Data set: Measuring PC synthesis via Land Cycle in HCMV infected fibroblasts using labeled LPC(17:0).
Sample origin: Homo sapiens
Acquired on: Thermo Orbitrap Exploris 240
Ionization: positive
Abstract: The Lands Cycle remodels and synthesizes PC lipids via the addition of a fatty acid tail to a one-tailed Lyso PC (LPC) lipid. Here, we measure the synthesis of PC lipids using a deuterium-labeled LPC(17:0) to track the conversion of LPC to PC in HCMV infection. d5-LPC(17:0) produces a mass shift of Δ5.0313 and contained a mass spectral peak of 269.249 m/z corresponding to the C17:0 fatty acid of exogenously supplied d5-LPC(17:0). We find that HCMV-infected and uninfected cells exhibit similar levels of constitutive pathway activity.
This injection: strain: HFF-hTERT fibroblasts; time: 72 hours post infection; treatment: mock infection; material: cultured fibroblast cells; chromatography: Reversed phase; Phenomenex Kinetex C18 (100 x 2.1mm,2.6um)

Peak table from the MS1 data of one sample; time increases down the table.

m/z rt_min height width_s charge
554.5142 6.50 3.2e5 6 1
757.5380 6.50 3.0e5 9 -
891.5786 6.50 2.1e5 7 -
415.3781 6.50 1.9e5 4 -
397.3678 6.50 1.7e5 5 -
813.4964 6.50 1.5e5 4 -
887.5006 6.50 1.2e5 7 -
762.2189 6.50 1.1e5 21 -
803.5983 6.51 3.2e5 11 -
895.5304 6.51 2.7e5 8 1
866.5745 6.51 2.6e5 6 1
856.4627 6.51 1.6e5 8 -
818.4919 6.51 1.4e5 4 -
568.4565 6.51 1.0e5 4 -
679.5640 6.52 3.4e5 4 1
849.5494 6.52 1.5e5 4 -
830.4941 6.52 1.4e5 8 1
789.4793 6.52 1.3e5 4 -
448.2690 6.52 7.7e4 6 -
1048.6752 6.53 5.7e5 4 1
366.3730 6.53 5.3e5 6 1
890.5757 6.53 2.7e5 7 -
933.5455 6.53 2.0e5 6 1
770.5318 6.53 1.7e5 7 -
521.4564 6.53 1.5e5 6 -
580.5299 6.53 1.2e5 14 -
928.5902 6.54 4.6e5 4 1
750.5043 6.54 3.8e5 9 1
809.5146 6.54 2.6e5 15 -
706.4406 6.54 2.4e5 4 -
502.3526 6.54 2.4e5 25 -
577.4992 6.54 2.2e5 4 -
758.5402 6.54 2.0e5 8 -
762.5635 6.54 1.9e5 10 -
842.5905 6.54 1.8e5 8 1
785.5147 6.54 1.7e5 6 -
831.6954 6.54 1.7e5 4 -
641.6197 6.54 1.6e5 4 -
589.5189 6.54 1.6e5 6 -
613.5877 6.54 1.6e5 4 -
871.6303 6.54 1.5e5 3 -
760.5460 6.54 1.4e5 6 -
762.5176 6.54 1.3e5 9 -
788.5797 6.54 1.2e5 21 -
782.5344 6.54 1.0e5 8 -
764.5786 6.54 8.9e4 6 -
484.3844 6.54 7.4e4 6 -
531.2714 6.54 6.3e4 8 -
655.6348 6.55 4.8e5 13 1
741.5506 6.55 3.5e5 5 -
742.4777 6.55 3.0e5 4 -
240.2686 6.55 2.9e5 4 -
576.4964 6.55 2.7e5 10 -
784.4634 6.55 2.5e5 7 1
788.4746 6.55 2.4e5 7 -
359.2047 6.55 1.8e5 13 -
562.4101 6.55 1.7e5 6 -
873.5483 6.55 1.3e5 8 -
925.2715 6.55 1.1e5 4 -
804.4759 6.55 9.0e4 7 -
811.4822 6.56 2.9e5 11 -
727.0064 6.56 2.3e5 5 -
613.5182 6.56 1.4e5 8 -
485.2729 6.56 1.2e5 23 -
441.2247 6.57 3.8e5 82 -
463.3779 6.57 3.7e5 4 1
445.3676 6.57 3.3e5 4 -
734.5698 6.57 3.2e5 8 -
783.4977 6.57 2.2e5 11 -
550.2177 6.57 6.1e4 6 -
550.5196 6.59 1.2e5 3 -
528.4064 6.60 1.3e5 8 -
905.5129 6.61 3.5e5 6 1
782.4944 6.61 3.2e5 16 -
776.5204 6.61 3.1e5 5 -
823.5457 6.61 2.8e5 8 1
739.5106 6.61 2.0e5 8 2
568.3632 6.61 1.7e5 23 -
938.6696 6.61 1.6e5 4 -
735.5725 6.61 1.1e5 9 -
962.6704 6.61 8.9e4 4 -
548.5035 6.62 5.4e5 4 1
837.4971 6.62 3.6e5 7 -
818.5899 6.62 3.5e5 5 1
687.2016 6.62 2.6e5 22 -
547.4723 6.62 2.6e5 6 -
469.3650 6.62 2.2e5 4 -
832.5083 6.62 1.8e5 8 -
824.5793 6.62 1.8e5 14 -
916.5907 6.62 1.7e5 3 -
749.5142 6.62 1.6e5 5 -
483.2714 6.62 1.5e5 11 -
765.5252 6.62 1.3e5 4 -
546.3593 6.62 1.0e5 4 -
732.4548 6.63 5.9e5 6 1
736.4898 6.63 5.5e5 6 1
769.4979 6.63 2.0e5 6 -
810.4782 6.63 1.9e5 8 -
812.4817 6.63 1.3e5 12 -
881.5120 6.64 3.6e5 6 1
758.4726 6.64 1.9e5 6 -
800.4425 6.64 1.4e5 4 -
591.4591 6.64 1.4e5 5 -
656.5823 6.64 1.1e5 11 -
767.5408 6.65 2.7e5 8 -
839.5541 6.65 1.9e5 4 -
734.4722 6.65 1.5e5 9 -
726.4458 6.65 1.1e5 3 -
371.1013 6.65 1.1e5 8 -
712.4917 6.66 4.7e5 8 -
713.4948 6.66 3.9e5 4 -
512.5035 6.66 3.4e5 4 -
814.4902 6.66 3.0e5 9 -
838.5005 6.66 2.1e5 8 -
882.4785 6.66 1.9e5 9 -
777.5238 6.66 1.8e5 8 -
442.2278 6.66 1.4e5 20 -
479.3196 6.66 1.3e5 17 -
738.5492 6.68 3.2e5 4 -
1209.7835 6.68 2.7e5 3 1
716.5673 6.68 2.6e5 5 1
753.0214 6.68 2.6e5 6 -
768.4940 6.68 2.2e5 8 -
548.4669 6.68 1.8e5 4 -
377.2150 6.68 1.6e5 6 -
834.5275 6.69 2.2e5 11 -
772.5475 6.69 1.5e5 4 -
830.4942 6.69 1.3e5 4 -
437.2728 6.70 1.3e5 23 -
299.0617 6.70 1.0e5 14 -
341.0178 6.71 5.5e5 3 1
964.6843 6.71 3.3e5 4 -
864.6403 6.71 1.9e5 3 -
808.5111 6.72 4.7e5 23 -
478.3163 6.72 4.4e5 16 -
373.0441 6.72 3.2e5 3 -
520.3629 6.72 3.1e5 18 -
225.0428 6.72 1.4e5 3 -
638.6558 6.73 4.3e5 3 1
761.5157 6.73 3.9e5 8 -
800.5806 6.73 3.7e5 6 -
766.5606 6.73 3.3e5 3 -
550.5188 6.73 3.0e5 4 -
816.5416 6.73 2.6e5 3 -
933.5464 6.74 4.8e5 4 1
784.4874 6.74 4.3e5 6 -
715.5733 6.74 3.9e5 2 -
734.5486 6.74 3.6e5 9 -
1257.7809 6.74 2.4e5 6 -
371.2646 6.74 2.2e5 6 -
826.5951 6.74 1.9e5 31 -
739.0397 6.75 4.8e5 4 -
743.5870 6.75 3.3e5 5 -
612.1824 6.75 3.0e5 19 -
771.6188 6.75 3.0e5 6 -
553.3900 6.75 2.7e5 4 -
752.5476 6.75 2.5e5 4 -
625.2359 6.75 2.1e5 4 -
931.6084 6.75 1.9e5 4 -
787.5280 6.76 5.9e5 9 1
723.0493 6.76 5.1e5 3 -
611.1842 6.76 4.0e5 5 -
988.6849 6.76 3.5e5 8 -
466.2591 6.76 2.9e5 12 -
447.3467 6.76 2.8e5 11 -
826.5359 6.76 2.3e5 5 -
828.5439 6.78 3.0e5 7 -
809.5744 6.78 2.2e5 9 -
1052.7097 6.79 5.8e5 5 1
931.5278 6.79 4.5e5 10 1
798.5621 6.79 2.5e5 16 -
1074.6910 6.80 4.2e5 4 -
801.6920 6.80 3.3e5 3 -
536.1646 6.80 2.9e5 9 -
359.2045 6.80 2.0e5 4 -
682.5613 6.81 6.0e5 4 -
564.4293 6.81 2.2e5 5 -
736.4885 6.83 4.3e5 11 1
875.5645 6.83 4.0e5 5 -
786.5273 6.83 3.9e5 14 -
520.5084 6.83 3.6e5 4 -
552.4979 6.83 3.2e5 3 -
551.3711 6.83 2.5e5 10 -
437.2725 6.83 2.2e5 4 -
688.5276 6.83 1.8e5 5 -
689.5596 6.83 1.5e5 4 -
897.5457 6.84 5.5e5 5 -
802.5362 6.84 4.0e5 12 -
698.2552 6.84 3.1e5 9 -
691.5478 6.84 3.1e5 6 -
727.5116 6.84 2.6e5 7 -
636.4959 6.84 2.1e5 6 -
447.3468 6.85 3.6e5 5 -
727.5390 6.85 2.7e5 4 -
918.6072 6.86 4.9e5 8 1
341.2687 6.86 4.2e5 4 -
766.5952 6.86 3.6e5 7 -
729.0225 6.86 3.4e5 6 -
750.5065 6.86 3.2e5 4 -
790.4908 6.86 3.0e5 4 -
717.5268 6.86 1.9e5 6 -
493.4079 6.87 6.2e5 7 -
724.4893 6.87 5.7e5 5 -
1283.7955 6.87 5.5e5 6 1
502.3522 6.87 2.3e5 8 -
806.4917 6.88 5.2e5 9 -
792.5536 6.88 4.9e5 12 -
935.5618 6.88 4.5e5 4 -
804.6093 6.88 3.7e5 7 -
653.5506 6.88 2.6e5 4 -
803.5394 6.88 2.5e5 7 -
786.4788 6.88 2.2e5 5 -
774.5639 6.88 2.0e5 4 -
834.5249 6.89 4.8e5 12 -
751.5730 6.89 3.4e5 5 -
689.4942 6.89 2.8e5 6 -
858.4798 6.89 2.1e5 4 -
858.5260 6.90 6.1e5 9 -
830.5698 6.90 4.8e5 7 -
832.5086 6.91 3.6e5 7 -
564.5353 6.91 2.4e5 4 -
767.5383 6.92 6.0e5 9 -
694.6183 6.92 5.3e5 3 -
693.6135 6.92 5.2e5 7 -
1250.8172 6.93 4.7e5 4 -
668.6179 6.93 4.3e5 3 -
657.5854 6.96 5.5e5 8 -
731.5879 6.96 5.5e5 4 -
630.5545 6.96 3.2e5 4 -
678.5429 6.97 4.3e5 5 -
832.2420 6.97 3.9e5 4 -
550.4909 6.98 4.5e5 2 -
717.5652 6.98 4.0e5 10 -
716.5572 6.99 5.1e5 6 -
734.0152 6.99 4.6e5 4 -
478.3882 6.99 3.5e5 4 -
530.4225 6.99 3.5e5 7 -
760.2194 7.00 6.2e5 19 -
762.6014 7.00 6.0e5 4 -
385.3464 7.00 5.0e5 4 -
1323.0053 7.00 3.8e5 4 -
753.5270 7.00 3.5e5 7 -
835.5287 7.00 3.4e5 8 -
816.5047 7.02 5.4e5 7 1
839.5139 7.03 5.2e5 8 -
719.5976 7.03 4.6e5 9 -
812.4961 7.03 3.8e5 9 -
677.5826 7.05 5.7e5 6 -
933.5449 7.05 4.7e5 3 -
564.5349 7.06 5.1e5 5 -
828.5504 7.06 4.4e5 4 -
1605.0945 7.08 5.5e5 4 -
209.1172 7.08 4.5e5 16 -
704.5563 7.10 5.5e5 9 -
698.2543 7.11 3.9e5 16 -
781.0521 7.12 5.8e5 7 -
705.5641 7.13 3.7e5 6 -
1456.0363 7.14 5.2e5 3 -
842.5203 7.15 3.0e5 7 -
858.5239 7.15 2.8e5 9 -
554.5139 7.16 6.1e5 3 -
848.5392 7.17 6.2e5 9 1
1033.6839 7.17 4.9e5 4 -
796.5256 7.17 3.8e5 11 -
793.5485 7.17 3.2e5 4 -
798.5275 7.17 3.0e5 9 -
266.2843 7.18 5.0e5 4 -
624.2365 7.18 3.3e5 15 -
631.5657 7.19 5.5e5 8 -
1357.8340 7.21 5.4e5 4 1
891.5955 7.21 5.4e5 7 1
766.5717 7.21 5.1e5 2 -
478.3889 7.21 3.8e5 17 -
925.5775 7.21 2.8e5 2 -
730.5700 7.21 2.4e5 4 -
714.5417 7.21 2.3e5 7 -
502.4102 7.21 1.9e5 2 -
644.5717 7.21 1.7e5 4 -
914.5812 7.22 3.9e5 6 -
1335.8503 7.22 3.2e5 5 1
1524.0984 7.22 1.8e5 4 -
540.5350 7.24 5.0e5 3 -
509.5038 7.24 3.3e5 4 -
726.5050 7.25 6.2e5 6 1
1581.1063 7.25 3.9e5 7 -
1532.0786 7.25 3.6e5 6 1
1602.0806 7.25 3.4e5 7 -
811.5051 7.25 2.4e5 5 -
834.2394 7.25 2.4e5 6 -
398.3629 7.25 2.3e5 7 -
1604.0973 7.25 2.0e5 5 -
1557.0898 7.26 4.9e5 7 -
625.5180 7.26 2.6e5 4 -
568.3631 7.26 2.2e5 9 -
967.6327 7.27 5.7e5 6 1
962.6774 7.27 4.5e5 5 1
478.3162 7.27 4.5e5 22 -
493.4080 7.27 4.5e5 12 -
1578.0728 7.27 4.3e5 7 1
804.6118 7.27 3.2e5 7 -
235.1692 7.27 2.8e5 12 -
1080.7418 7.27 2.7e5 4 -
892.6835 7.27 1.8e5 6 -
519.1389 7.28 4.5e5 4 -
1600.0554 7.29 2.1e5 4 -
874.5543 7.29 1.9e5 4 -
750.5833 7.30 4.6e5 9 -
818.5674 7.30 4.4e5 7 -
1580.0980 7.30 3.9e5 11 -
441.2247 7.30 3.8e5 12 -
1603.0920 7.30 3.2e5 5 -
498.3918 7.30 3.0e5 8 -
419.3157 7.30 2.6e5 7 -
891.6799 7.31 5.5e5 10 -
526.2927 7.31 4.9e5 3 -
788.5968 7.31 3.6e5 12 -
859.5272 7.31 2.2e5 5 -
862.5565 7.32 4.7e5 10 1
413.2662 7.32 3.2e5 14 -
562.4106 7.32 1.9e5 3 -
502.2929 7.33 5.7e5 4 -
671.6009 7.33 4.1e5 11 -
484.4151 7.33 3.8e5 3 -
761.2201 7.33 3.1e5 9 -
741.5617 7.33 2.4e5 6 -
450.3576 7.33 2.2e5 9 -
1128.7382 7.34 5.1e5 6 1
714.5053 7.34 4.9e5 4 -
520.3631 7.34 3.0e5 12 -
738.5378 7.34 2.4e5 6 -
615.5388 7.35 5.5e5 7 -
858.6000 7.35 4.8e5 10 -
837.6088 7.35 4.7e5 5 -
1103.8685 7.35 2.9e5 4 -
656.5821 7.35 2.7e5 11 -
860.5389 7.35 2.1e5 5 -
585.4833 7.36 6.1e5 4 -
841.5784 7.36 5.5e5 6 -
820.5842 7.36 5.4e5 6 -
541.4456 7.36 4.7e5 4 -
556.5295 7.36 3.2e5 3 -
489.2247 7.36 3.1e5 7 -
832.2395 7.36 3.1e5 4 -
572.4886 7.36 3.1e5 7 -
640.5511 7.36 2.8e5 4 -
841.5284 7.37 2.7e5 5 -
722.5096 7.38 3.8e5 4 -
679.5982 7.39 4.7e5 4 -
1482.0866 7.39 4.5e5 5 -
665.6362 7.41 4.9e5 5 -
625.6239 7.42 5.6e5 2 -
844.5394 7.42 3.6e5 4 -
503.5018 7.43 6.0e5 3 -
264.2686 7.43 5.7e5 2 -
1531.0800 7.43 5.3e5 5 -
1162.3555 7.43 4.9e5 5 -
1466.0512 7.43 4.8e5 2 -
1483.0891 7.43 4.0e5 6 -
934.6382 7.44 5.7e5 4 -
828.5746 7.44 5.2e5 7 -
829.6779 7.47 6.3e5 5 -
1534.1173 7.47 5.7e5 3 -
1491.9086 7.48 6.0e5 4 -
1333.8329 7.48 5.2e5 4 -
745.6189 7.48 3.9e5 5 -
688.5276 7.49 6.2e5 6 -
785.0852 7.52 6.2e5 6 -
1469.0759 7.52 4.5e5 3 -
1551.1162 7.54 5.8e5 5 -
1463.0857 7.54 4.7e5 2 -
753.5576 7.55 4.9e5 8 -
870.5515 7.55 4.1e5 6 -
564.5355 7.57 3.4e5 5 -
546.5238 7.58 4.1e5 4 -
1538.1117 7.59 3.8e5 6 -
640.5869 7.61 6.3e5 4 -
856.5828 7.61 3.8e5 5 -
731.5411 7.61 3.7e5 8 -
800.0578 7.61 2.8e5 4 -
869.6742 7.62 5.4e5 3 -
807.5723 7.62 2.2e5 7 -
1576.1317 7.63 6.3e5 4 1
738.6245 7.63 4.3e5 4 -
831.6388 7.63 4.3e5 4 -
714.5425 7.63 3.9e5 3 1
840.5738 7.63 3.6e5 15 -
522.5240 7.63 3.4e5 4 -
818.5702 7.63 3.3e5 5 -
627.5348 7.63 3.2e5 6 -
279.1590 7.63 2.4e5 15 -
809.0851 7.64 6.0e5 6 -
815.5629 7.64 5.9e5 6 -
782.6045 7.64 4.8e5 2 -
893.5612 7.64 4.3e5 7 -
600.5196 7.64 4.2e5 7 -
820.5837 7.64 4.1e5 9 -
731.6060 7.64 3.5e5 4 -
812.5153 7.65 5.8e5 6 1
806.5076 7.65 2.5e5 4 -
480.3085 7.66 3.7e5 4 -
